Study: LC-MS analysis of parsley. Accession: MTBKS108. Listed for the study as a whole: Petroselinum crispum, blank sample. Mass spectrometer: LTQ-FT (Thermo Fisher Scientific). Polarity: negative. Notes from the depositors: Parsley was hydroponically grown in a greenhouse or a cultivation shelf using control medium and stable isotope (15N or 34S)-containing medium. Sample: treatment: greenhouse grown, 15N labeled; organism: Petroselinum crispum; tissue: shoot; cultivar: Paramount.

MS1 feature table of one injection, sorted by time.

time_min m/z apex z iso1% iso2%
50.92 564.1440 1.3e4 - - -
50.99 995.3417 2.9e4 - - -
50.99 469.2302 2.9e4 - - -
50.99 913.4279 2.4e4 - - -
50.99 1020.3456 2.1e4 - - -
50.99 721.1595 2.0e4 - - -
50.99 735.3091 1.8e4 - - -
50.99 765.3545 1.6e4 - - -
50.99 781.3537 1.5e4 - - -
51.04 443.1927 9.2e4 1 22 -
51.04 679.3565 6.0e4 1 32 -
51.04 1003.4624 3.9e4 - - -
51.04 821.2164 1.8e4 - - -
51.04 911.4289 1.2e4 - - -
51.09 991.3095 6.2e4 - - -
51.09 569.1876 6.0e4 1 29 -
51.09 1253.2777 5.8e4 - - -
51.09 901.2386 3.6e4 - - -
51.09 339.1453 3.5e4 - - -
51.09 1313.2475 2.9e4 1 87 -
51.09 857.6766 1.6e4 - - -
51.09 841.3908 1.1e4 - - -
51.14 1283.2799 1.4e5 1 60 25
51.14 839.3908 6.4e4 - - -
51.14 931.2480 5.9e4 1 58 -
51.14 587.1388 3.2e4 - - -
51.14 729.1866 2.5e4 - - -
51.14 649.2950 1.2e4 - - -
51.18 481.2296 1.1e5 1 28 -
51.18 1183.3803 8.4e4 1 64 32
51.18 284.0330 8.3e4 - - -
51.18 435.2238 8.3e4 1 24 -
51.18 983.3375 7.4e4 1 49 -
51.18 341.0667 3.3e4 - - -
51.18 639.3228 1.6e4 - - -
51.18 841.4000 1.4e4 - - -
51.25 633.1841 7.0e4 1 33 -
51.25 1225.2875 6.5e4 1 48 -
51.25 695.3506 4.1e4 1 48 -
51.25 605.3191 4.0e4 1 31 -
51.25 695.2500 2.4e4 - - -
51.25 621.1912 2.2e4 - - -
51.25 519.1126 2.1e4 - - -
51.25 645.0887 1.5e4 - - -
51.25 1200.2425 1.3e4 - - -
51.32 817.1967 1.3e5 1 42 -
51.32 651.3219 9.8e4 - - -
51.32 551.3439 4.5e4 - - -
51.32 1111.2268 3.3e4 - - -
51.32 680.3571 2.2e4 - - -
51.32 589.1580 2.0e4 - - -
51.32 891.3076 2.0e4 - - -
51.32 561.3257 1.8e4 - - -
51.32 573.1253 1.5e4 - - -
51.39 613.2503 1.4e5 - - -
51.39 533.2237 8.9e4 1 26 -
51.39 511.1454 7.6e4 - - -
51.39 639.2354 2.4e4 - - -
51.39 615.2644 1.4e4 - - -
51.39 665.2439 1.2e4 - - -
51.39 1001.3556 1.2e4 - - -
51.48 423.2236 1.1e5 - - -
51.48 469.2269 8.4e4 1 23 -
51.48 971.3439 5.8e4 - - -
51.48 1125.3309 4.1e4 1 67 -
51.48 647.0308 2.3e4 - - -
51.48 1017.3018 1.8e4 - - -
51.48 225.0620 1.2e4 - - -
51.54 767.3702 7.1e4 1 45 -
51.54 647.2909 4.6e4 1 33 -
51.54 699.2487 2.6e4 - - -
51.54 1021.2428 2.6e4 - - -
51.54 723.3831 1.2e4 - - -
51.60 1139.3085 1.4e5 - - -
51.60 733.1976 4.4e4 - - -
51.60 579.3023 4.2e4 - - -
51.60 669.2159 2.2e4 - - -
51.60 840.3965 2.2e4 - - -
51.60 549.2084 1.8e4 - - -
51.60 533.2974 1.7e4 - - -
51.66 1121.2702 5.9e4 1 63 -
51.66 993.2844 5.8e4 1 49 -
51.66 849.2480 4.6e4 - - -
51.66 1019.3379 3.7e4 1 59 -
51.66 769.1592 3.0e4 - - -
51.66 937.3117 2.6e4 1 48 -
51.66 693.3324 2.4e4 - - -
51.66 970.2306 2.2e4 - - -
51.66 637.2451 1.6e4 - - -
51.66 821.1453 1.4e4 - - -
51.66 560.1328 1.4e4 - - -
51.66 681.1641 1.3e4 - - -
51.73 855.1987 1.4e5 1 49 -
51.73 883.2135 7.1e4 - - -
51.73 811.2078 4.9e4 - - -
51.73 373.1870 3.1e4 - - -
51.73 661.2710 2.5e4 - - -
51.73 565.3212 2.2e4 - - -
51.73 417.1774 1.3e4 - - -
51.82 397.1504 1.4e5 1 26 -
51.82 689.3016 1.1e5 1 32 -
51.82 989.2559 6.0e4 1 55 -
51.82 575.2716 5.2e4 1 17 -
51.82 193.0873 4.0e4 - - -
51.82 441.1407 3.6e4 - - -
51.82 443.1564 3.5e4 - - -
51.82 1003.4586 3.5e4 - - -
51.82 763.2470 3.2e4 - - -
51.82 587.2582 2.6e4 - - -
51.89 889.3719 8.1e4 - - -
51.89 413.1459 5.6e4 - - -
51.89 883.2211 4.8e4 - - -
51.89 765.1906 2.4e4 - - -
51.89 845.2056 1.5e4 - - -
51.89 461.1085 1.4e4 - - -
51.96 995.3386 1.4e5 1 48 18
51.96 803.2758 2.6e4 - - -
51.96 757.2694 1.8e4 - - -
51.96 683.3832 1.3e4 - - -
51.96 609.1420 1.1e4 - - -
52.03 1097.3721 6.9e4 1 52 -
52.03 697.2677 3.7e4 1 44 -
52.03 593.1548 2.6e4 - - -
52.03 585.2198 2.6e4 - - -
52.03 767.2070 2.1e4 - - -
52.03 695.2491 2.1e4 - - -
52.03 636.1825 1.6e4 - - -
52.10 510.2188 3.4e4 - - -
52.10 1001.3348 2.1e4 - - -
52.10 531.2810 1.1e4 - - -
52.16 941.4590 1.4e5 1 50 -
52.16 1099.3837 9.3e4 1 56 -
52.16 483.2000 4.4e4 1 10 -
52.16 813.3750 4.1e4 - - -
52.16 577.2882 4.0e4 - - -
52.16 511.2173 3.8e4 - - -
52.16 933.4636 3.3e4 - - -
52.16 443.0993 1.6e4 - - -
52.21 1139.3820 1.2e5 1 55 -
52.21 587.1406 1.1e5 1 32 -
52.21 1297.3092 9.8e4 1 69 31
52.21 1153.2645 8.7e4 1 64 -
52.21 1355.3502 8.2e4 1 66 -
52.21 661.1770 4.1e4 - - -
52.21 717.2026 3.2e4 - - -
52.21 315.1814 2.7e4 - - -
52.21 519.3172 1.9e4 - - -
52.21 549.3302 1.5e4 - - -
52.21 621.2514 1.2e4 - - -
52.27 577.2143 1.2e5 1 28 -
52.27 533.2243 6.8e4 1 27 -
52.27 917.4597 5.0e4 - - -
52.27 441.2498 2.7e4 - - -
52.27 905.3682 1.6e4 1 64 -
52.27 609.3531 1.5e4 - - -
52.34 797.2300 1.4e5 1 46 -
52.34 907.2880 1.1e5 1 46 -
52.34 1043.2269 7.3e4 - - -
52.34 669.1478 5.7e4 1 36 -
52.34 610.1612 4.6e4 2 69 -
52.34 1265.3104 2.4e4 1 53 -
52.42 735.1395 1.7e4 - - -
52.42 991.2333 1.3e4 - - -
52.49 1241.2773 3.4e4 - - -
52.49 789.2795 3.4e4 - - -
52.49 517.1943 3.3e4 - - -
52.49 765.3524 2.5e4 - - -
52.49 821.3769 1.8e4 - - -
52.49 545.1301 1.5e4 - - -
52.55 941.2703 9.3e4 1 50 18
52.55 1091.3234 7.7e4 - - -
52.55 1141.3960 6.5e4 1 50 -
52.55 313.0720 3.7e4 - - -
52.55 579.2293 3.3e4 - - -
52.55 1443.3462 1.9e4 - - -
52.55 535.2389 1.5e4 - - -
52.60 845.3806 1.1e5 1 49 -
52.60 795.3076 7.3e4 1 36 -
52.60 397.1506 6.9e4 1 18 -
52.60 311.1501 4.7e4 - - -
52.60 739.2426 2.6e4 1 42 -
52.60 1047.2984 2.5e4 - - -
52.60 399.1669 2.4e4 - - -
52.60 1147.3469 2.0e4 - - -
52.60 805.2590 1.3e4 - - -
52.60 647.2917 1.0e4 - - -
52.66 603.1353 9.2e4 2 51 -
52.66 1207.2765 8.9e4 1 70 24
52.66 559.1463 8.1e4 2 57 -
52.66 819.2143 7.3e4 1 50 -
52.66 581.1404 6.0e4 2 72 -
52.66 529.2364 5.8e4 1 30 -
52.66 743.3503 2.4e4 - - -
52.66 557.1866 2.3e4 - - -
52.66 513.1990 1.5e4 - - -
52.66 573.1248 1.5e4 - - -
52.66 627.2293 1.3e4 2 71 -
52.66 839.2279 1.0e4 - - -
52.74 663.1564 1.0e5 1 34 -
52.74 709.1620 4.8e4 1 34 -
52.74 713.3078 3.3e4 - - -
52.74 969.2289 3.3e4 1 47 -
52.74 481.1715 2.3e4 - - -
52.74 671.2193 1.2e4 - - -
52.81 781.1985 7.4e4 - - -
52.81 699.2514 6.5e4 1 32 -
52.81 383.1350 4.9e4 - - -
52.81 681.1645 3.3e4 - - -
52.81 485.2394 2.6e4 - - -
52.81 537.1611 2.0e4 - - -
52.81 649.3024 1.9e4 - - -
52.81 771.2143 1.3e4 - - -
52.81 989.3441 1.2e4 - - -
52.89 791.2046 1.3e5 1 43 8
52.89 687.2879 7.1e4 1 36 12
52.89 553.2135 5.5e4 1 29 -
52.89 577.2873 4.8e4 1 31 -
52.89 509.2240 3.4e4 - - -
52.89 583.1672 2.1e4 - - -
52.89 531.2781 1.7e4 - - -
52.89 293.0882 1.1e4 - - -
52.97 639.1356 1.2e5 1 32 -
52.97 919.2830 2.4e4 - - -
52.97 481.2300 2.3e4 - - -
52.97 608.1674 1.2e4 - - -
52.97 615.2631 1.1e4 - - -
53.05 471.1298 9.0e4 1 29 -
53.05 779.2039 8.2e4 1 39 -
53.05 721.1624 5.6e4 1 31 -
53.05 375.0914 1.3e4 - - -
53.05 532.1802 1.1e4 - - -
53.05 307.0825 1.0e4 - - -
53.13 737.2293 4.3e4 - - -
53.13 685.3796 4.2e4 - - -
53.13 661.2728 3.6e4 1 29 -
53.13 575.1406 3.3e4 - - -
53.13 803.2403 2.6e4 - - -
53.13 619.1284 2.4e4 - - -
53.13 617.2800 1.3e4 - - -
53.22 423.2233 5.2e4 - - -
53.22 469.2292 4.1e4 - - -
53.22 457.2442 2.8e4 - - -
53.22 501.2342 2.1e4 - - -
53.22 677.3379 2.1e4 - - -
53.22 503.2480 1.3e4 - - -
53.32 781.2144 8.0e4 1 45 -
53.32 863.3348 3.1e4 1 45 -
53.32 1085.3097 2.6e4 - - -
53.32 651.3223 1.8e4 - - -
53.32 503.2511 1.4e4 - - -
53.32 619.2393 1.3e4 - - -
53.41 381.1193 6.9e4 1 22 -
53.41 653.3386 5.2e4 1 35 -
53.41 603.0982 2.3e4 - - -
53.41 827.1819 1.1e4 - - -
53.41 942.2676 1.0e4 - - -
53.48 449.2756 1.0e5 1 25 -
53.48 719.2224 3.7e4 1 40 -
53.48 607.3343 2.3e4 1 33 -
53.48 855.1938 1.7e4 - - -
53.48 613.2507 1.7e4 - - -
53.48 977.3673 1.4e4 - - -
53.48 563.3442 1.2e4 - - -
53.48 353.1615 1.1e4 - - -
53.56 775.3028 8.1e4 1 35 -
53.56 1027.2668 6.6e4 1 53 -
53.56 849.2403 5.3e4 1 41 20
53.56 884.2321 4.6e4 - - -
53.56 993.3594 2.4e4 - - -
53.56 441.2496 2.3e4 - - -
53.56 605.3185 1.6e4 1 44 -
53.65 527.2487 2.7e4 - - -
53.65 647.1616 1.7e4 - - -
53.65 691.1491 1.7e4 - - -
53.65 591.3389 1.5e4 - - -
53.65 487.1246 1.3e4 - - -
53.73 1267.2928 7.9e4 - - -
53.73 253.0509 4.1e4 - - -
53.73 917.2494 2.5e4 - - -
53.73 636.1595 2.2e4 - - -
53.73 583.1674 1.9e4 - - -
53.82 771.3821 5.3e4 1 40 15
53.82 903.2915 2.5e4 1 43 -
53.82 743.3508 1.8e4 - - -
53.82 505.1708 1.7e4 - - -
53.82 589.3221 1.5e4 - - -
53.89 969.2279 1.4e5 1 52 16
53.89 607.1559 1.1e4 - - -
53.97 685.3797 6.7e4 1 36 -
53.97 573.2548 5.4e4 1 29 -
53.97 229.0872 3.2e4 - - -
53.97 997.3000 2.9e4 1 58 -
53.97 743.2180 2.1e4 - - -
53.97 339.0727 1.6e4 - - -
53.97 1079.4608 1.6e4 - - -
53.97 991.3467 1.5e4 - - -
54.03 623.1982 1.4e5 1 29 -
54.03 815.2784 1.2e5 - - -
54.03 471.1298 9.5e4 1 26 -
54.03 537.1613 8.8e4 - - -
54.03 631.1674 6.5e4 1 35 -
54.03 1041.4186 2.6e4 - - -
54.03 779.2207 2.2e4 - - -
54.03 967.3231 1.8e4 1 65 -
54.03 981.3374 1.8e4 - - -
54.03 1003.3436 1.7e4 - - -
54.03 361.1863 1.4e4 - - -
54.14 863.3355 7.7e4 1 48 16
54.14 803.2008 7.5e4 1 41 -
54.14 921.3134 3.5e4 1 56 -
54.14 995.4148 2.2e4 1 63 -
54.25 795.1780 1.1e5 1 41 -
54.25 573.1253 7.4e4 1 30 -
54.25 621.2510 6.3e4 1 36 -
54.25 721.1772 5.4e4 1 36 -
54.25 529.1356 4.7e4 - - -
54.25 739.3396 4.7e4 1 42 -
54.25 877.2748 4.3e4 1 43 22
54.25 635.1615 4.2e4 - - -
54.25 751.1883 3.6e4 - - -
54.25 813.2223 3.6e4 - - -
54.25 547.1453 2.7e4 - - -
54.25 221.0667 1.6e4 - - -
54.25 1011.2721 1.5e4 - - -
54.25 487.2537 1.1e4 - - -
54.25 677.1858 1.1e4 - - -
54.32 733.2352 3.3e4 - - -
54.32 437.2395 2.2e4 - - -
54.32 483.2463 2.1e4 - - -
54.32 355.1763 2.0e4 - - -
54.32 666.1894 2.0e4 - - -
54.32 781.2875 1.7e4 - - -
54.32 827.1926 1.2e4 - - -
54.32 399.1660 1.2e4 - - -
54.40 705.1659 3.2e4 - - -
54.40 919.2996 3.2e4 - - -
54.40 587.1405 3.0e4 1 35 -
54.40 593.6713 2.6e4 - - -
54.40 1231.3307 2.4e4 - - -
54.40 661.1786 1.6e4 - - -
54.40 1053.3152 1.4e4 - - -
54.40 859.1350 1.2e4 - - -
54.47 633.1856 1.2e5 1 33 -
54.47 535.2398 9.9e4 1 27 -
54.47 593.1286 8.8e4 1 32 -
54.47 403.1975 6.6e4 - - -
54.47 501.2340 1.5e4 - - -
54.47 457.2433 1.3e4 - - -
54.55 951.3296 1.0e5 1 48 19
54.55 651.3193 7.0e4 - - -
54.55 997.3308 4.8e4 1 56 27
54.55 993.3605 4.3e4 - - -
54.55 873.2449 2.6e4 1 39 -
54.63 771.3814 5.6e4 1 43 -
54.63 620.2361 1.2e4 - - -
54.63 533.2237 1.0e4 - - -
54.72 663.1559 3.7e4 - - -
54.72 551.3436 2.3e4 1 28 -
54.72 619.1658 1.7e4 - - -
54.80 531.2804 7.6e4 1 30 -
54.80 957.2288 3.6e4 - - -
54.80 435.2235 3.4e4 - - -
54.80 481.2286 3.0e4 - - -
54.80 627.2284 1.7e4 - - -
54.87 1247.2844 1.4e5 - - -
54.87 949.3336 9.0e4 1 47 -
54.87 669.1455 4.2e4 - - -
54.87 284.0331 1.8e4 - - -
54.87 686.1324 1.7e4 - - -
54.87 679.1477 1.4e4 - - -
54.87 659.1138 1.4e4 - - -
54.87 607.3382 1.0e4 - - -
54.94 683.1611 1.2e5 1 35 -
54.94 1025.2877 2.3e4 - - -
54.94 773.2890 2.0e4 - - -
54.94 979.3291 1.8e4 - - -
55.03 491.2861 1.2e5 1 25 -
55.03 535.2756 6.9e4 1 28 -
55.03 577.1922 2.6e4 - - -
55.03 1007.4135 1.9e4 - - -
55.03 163.0403 1.9e4 - - -
55.03 575.2722 1.8e4 - - -
55.03 653.2035 1.7e4 - - -
55.03 533.1994 1.3e4 - - -
55.03 571.0555 1.2e4 - - -
55.11 943.2648 8.7e4 1 48 -
55.11 835.2282 4.9e4 1 43 -
55.11 307.0823 3.2e4 - - -
55.11 677.2393 2.7e4 - - -
55.11 427.1398 2.3e4 - - -
55.11 1037.4223 2.1e4 1 43 -
55.11 663.2592 1.5e4 - - -
55.11 791.2363 1.0e4 - - -
55.17 621.2500 6.1e4 1 37 -
55.17 779.2173 4.5e4 1 44 -
55.17 373.1185 2.8e4 - - -
55.17 325.0930 1.5e4 - - -
55.17 451.1250 1.4e4 - - -
55.24 635.1767 8.7e4 1 37 -
55.24 483.2464 2.3e4 - - -
